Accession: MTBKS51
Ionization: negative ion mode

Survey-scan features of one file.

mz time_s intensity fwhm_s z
174.876 538 1.9e1 5 -
678.021 538 1.8e1 7 -
648.332 538 1.3e1 6 -
647.020 539 4.1e1 7 -
511.097 539 3.2e1 5 -
528.086 539 2.8e1 3 -
143.993 540 9.1e0 5 -
171.876 541 9.1e0 4 -
118.936 541 9.1e0 5 -
206.976 542 3.0e1 10 -
146.940 543 2.2e1 13 -
137.012 544 4.2e1 60 -
221.158 545 5.8e1 4 -
293.176 545 4.9e1 6 -
447.150 545 1.4e1 6 -
647.032 545 2.7e1 5 -
199.848 545 1.3e1 4 -
178.984 546 1.4e1 5 -
172.872 546 1.3e1 10 -
293.182 546 5.5e1 5 -
101.939 546 1.3e1 4 -
173.877 547 1.8e1 5 -
585.030 547 1.6e1 7 -
173.872 547 1.6e1 8 -
190.926 547 1.2e1 5 -
528.087 548 1.7e1 5 -
532.115 548 2.0e1 4 -
162.987 549 1.4e1 7 -
225.892 549 8.1e0 6 -
147.897 549 8.1e0 5 -
173.931 550 9.8e0 5 -
580.058 551 9.1e0 5 -
693.342 551 1.0e1 4 -
189.865 551 9.6e0 4 -
520.055 552 1.4e1 9 -
503.108 552 8.3e0 4 -
511.102 552 2.3e1 6 -
173.879 552 1.8e1 7 -
117.930 553 3.4e1 12 -
125.931 553 2.4e1 9 -
628.023 553 1.1e1 4 -
501.135 553 1.0e1 5 -
647.020 554 2.6e1 9 -
528.090 554 1.9e1 4 -
135.908 555 1.0e1 6 -
206.975 555 2.6e1 3 -
221.157 555 2.6e1 8 -
114.942 555 1.4e1 11 -
486.103 556 1.2e1 4 -
103.923 556 2.1e1 26 -
178.984 556 1.0e1 12 -
199.856 557 1.7e1 7 -
272.791 557 1.1e1 5 -
676.029 557 1.5e1 6 -
162.987 557 1.2e1 3 -
125.881 557 8.2e0 7 -
101.938 558 1.5e1 3 -
118.933 558 1.2e1 4 -
183.019 558 1.2e1 5 -
134.991 558 1.1e1 12 -
237.114 558 1.0e1 9 -
173.872 559 2.0e1 12 -
217.873 559 1.2e1 5 -
502.113 559 1.5e1 4 -
528.093 560 1.7e1 4 -
154.943 560 1.0e1 5 -
287.785 560 9.5e0 4 -
511.103 561 2.6e1 5 -
187.857 561 1.1e1 3 -
236.110 561 5.6e1 4 -
112.986 561 1.0e1 8 -
117.934 563 3.3e1 5 -
221.160 563 3.1e1 7 -
162.985 564 1.3e1 2 -
173.877 564 2.6e1 9 -
174.874 564 1.3e1 6 -
144.927 565 3.6e1 16 -
154.941 566 9.2e0 4 -
113.927 567 1.0e1 5 -
146.941 567 2.8e1 13 -
206.974 567 2.5e1 7 -
125.872 567 8.4e0 6 -
117.929 568 3.6e1 5 -
118.994 568 1.3e1 12 -
368.976 569 4.5e1 4 -
438.102 569 1.3e1 3 -
236.108 569 5.4e1 9 -
101.934 569 1.6e1 7 -
134.895 570 1.6e1 6 -
395.247 570 1.1e1 6 -
218.872 571 1.5e1 4 -
112.991 572 1.0e1 6 -
368.981 572 4.6e1 10 -
137.010 572 4.5e1 10 -
125.881 573 1.1e1 5 -
173.873 575 2.1e1 3 -
162.982 575 1.7e1 4 -
102.951 576 4.1e1 38 -
145.933 576 2.6e1 4 -
136.892 576 9.4e0 7 -
172.870 577 1.2e1 7 -
190.928 577 1.1e1 4 -
171.933 577 9.1e0 5 -
154.945 578 8.1e0 4 -
118.934 579 1.1e1 5 -
117.931 580 3.2e1 11 -
102.953 580 3.7e1 4 -
126.943 582 9.1e0 7 -
188.870 582 8.6e0 7 -
134.900 583 1.7e1 6 -
125.932 585 3.7e1 25 -
146.939 585 2.8e1 7 -
287.777 585 8.1e0 6 -
178.981 586 1.4e1 7 -
101.935 586 1.1e1 5 -
272.798 587 1.9e1 6 -
199.853 587 1.6e1 5 -
168.991 587 1.1e1 8 -
145.931 588 2.4e1 16 -
218.991 588 8.4e0 5 -
118.932 589 1.4e1 11 -
249.187 589 3.8e1 5 -
110.943 589 8.1e0 7 -
531.288 590 6.9e1 12 -
485.280 590 6.3e1 10 -
183.019 590 1.4e1 9 -
287.783 590 9.1e0 2 -
103.922 590 1.9e1 14 -
173.873 591 2.6e1 6 -
206.977 591 3.0e1 10 -
218.875 591 1.6e1 5 -
146.937 592 1.9e1 4 -
368.982 592 3.3e1 13 -
532.281 592 1.8e1 5 -
585.203 592 9.1e0 4 -
134.990 593 1.4e1 11 -
174.873 593 2.0e1 6 -
135.905 593 8.1e0 4 -
187.847 594 9.0e0 4 -
101.940 594 1.8e1 5 -
216.864 594 9.5e0 3 -
144.927 595 4.3e1 36 -
287.778 595 9.1e0 3 -
173.879 596 2.1e1 6 -
486.296 596 1.4e1 4 -
171.945 596 9.2e0 4 -
137.009 597 3.7e1 3 -
114.937 597 2.1e1 14 -
172.866 597 1.4e1 7 -
125.878 597 1.2e1 4 -
172.870 598 1.0e1 6 -
206.980 598 2.3e1 5 -
486.282 598 1.4e1 9 -
200.863 598 1.1e1 5 -
136.893 598 8.4e0 6 -
146.940 599 2.2e1 5 -
103.921 599 1.8e1 6 -
459.216 599 1.2e1 4 -
218.875 599 1.0e1 5 -
112.989 599 9.1e0 7 -
117.930 600 3.6e1 24 -
162.984 601 1.2e1 3 -
100.933 602 4.7e1 6 -
485.286 602 3.7e1 6 -
101.938 602 1.6e1 7 -
721.369 603 5.5e1 8 -
531.281 603 4.1e1 10 -
102.950 603 3.8e1 22 -
178.981 603 1.3e1 5 -
113.929 603 9.1e0 5 -
125.880 603 1.0e1 4 -
134.899 604 1.5e1 4 -
112.986 604 9.1e0 4 -
146.943 604 2.4e1 10 -
103.924 604 1.6e1 8 -
675.360 605 7.5e1 17 -
722.374 605 3.1e1 3 -
190.926 605 1.1e1 7 -
135.903 605 8.1e0 5 -
145.934 606 2.7e1 11 -
114.934 606 1.9e1 4 -
183.020 606 1.6e1 14 -
531.281 606 4.1e1 10 -
173.874 606 2.1e1 5 -
118.997 606 1.1e1 11 -
103.920 607 9.1e0 7 -
199.854 608 2.4e1 4 -
118.929 608 1.6e1 23 -
217.868 608 1.2e1 8 -
677.351 608 9.1e0 5 -
146.939 609 1.8e1 7 -
218.872 609 1.7e1 5 -
486.278 609 1.4e1 3 -
101.929 609 1.4e1 4 -
137.010 609 3.8e1 17 -
171.941 610 9.1e0 3 -
676.370 610 2.6e1 8 -
183.016 610 1.2e1 10 -
113.931 611 9.1e0 4 -
125.929 611 3.7e1 8 -
